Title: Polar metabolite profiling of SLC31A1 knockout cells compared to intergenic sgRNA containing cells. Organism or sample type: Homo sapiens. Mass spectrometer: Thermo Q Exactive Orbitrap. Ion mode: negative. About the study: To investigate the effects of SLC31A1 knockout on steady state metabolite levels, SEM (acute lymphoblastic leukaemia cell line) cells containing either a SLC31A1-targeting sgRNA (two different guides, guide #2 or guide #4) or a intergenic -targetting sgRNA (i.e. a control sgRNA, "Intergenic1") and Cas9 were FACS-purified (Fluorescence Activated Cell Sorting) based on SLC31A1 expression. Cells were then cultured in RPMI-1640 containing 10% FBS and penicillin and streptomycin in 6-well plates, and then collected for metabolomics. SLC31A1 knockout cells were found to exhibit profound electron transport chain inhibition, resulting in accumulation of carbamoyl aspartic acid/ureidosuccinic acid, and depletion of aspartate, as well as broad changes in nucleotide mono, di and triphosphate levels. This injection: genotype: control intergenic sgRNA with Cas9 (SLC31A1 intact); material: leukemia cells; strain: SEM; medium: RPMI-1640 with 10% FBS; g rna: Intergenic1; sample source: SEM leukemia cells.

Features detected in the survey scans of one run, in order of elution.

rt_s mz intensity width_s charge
542 84.770 5.1e5 13 -
542 369.045 4.6e5 11 -
542 519.102 2.5e5 10 -
543 339.096 1.6e6 9 -
543 338.099 4.2e5 15 -
543 371.029 2.9e5 14 -
543 284.041 2.9e5 6 -
543 123.056 2.8e5 60 -
543 353.018 2.5e5 9 -
543 245.078 1.8e5 8 -
545 249.025 8.9e5 15 -
545 165.062 4.8e5 7 -
545 100.040 4.8e5 77 -
545 206.997 4.4e5 14 -
545 293.068 3.8e5 22 -
545 354.074 3.4e5 11 -
545 242.031 3.2e5 22 -
546 367.069 2.2e6 17 1
546 117.019 1.4e6 23 -
546 466.088 9.6e5 25 -
546 191.037 4.6e5 22 -
546 139.985 4.6e5 14 -
546 267.072 4.2e5 28 -
546 245.971 3.1e5 21 -
546 166.014 2.9e5 30 -
546 248.077 2.8e5 6 -
546 168.012 2.1e5 8 -
546 790.942 1.9e5 22 -
546 405.085 1.8e5 7 -
547 411.095 1.2e6 13 1
547 421.062 8.0e5 13 -
547 260.041 3.7e5 11 -
547 377.053 2.7e5 8 -
547 489.069 2.4e5 7 -
547 289.020 2.4e5 14 -
547 193.008 2.2e5 43 -
547 438.093 2.1e5 10 -
547 365.993 2.1e5 9 -
548 269.014 8.9e5 14 -
548 439.090 6.0e5 22 -
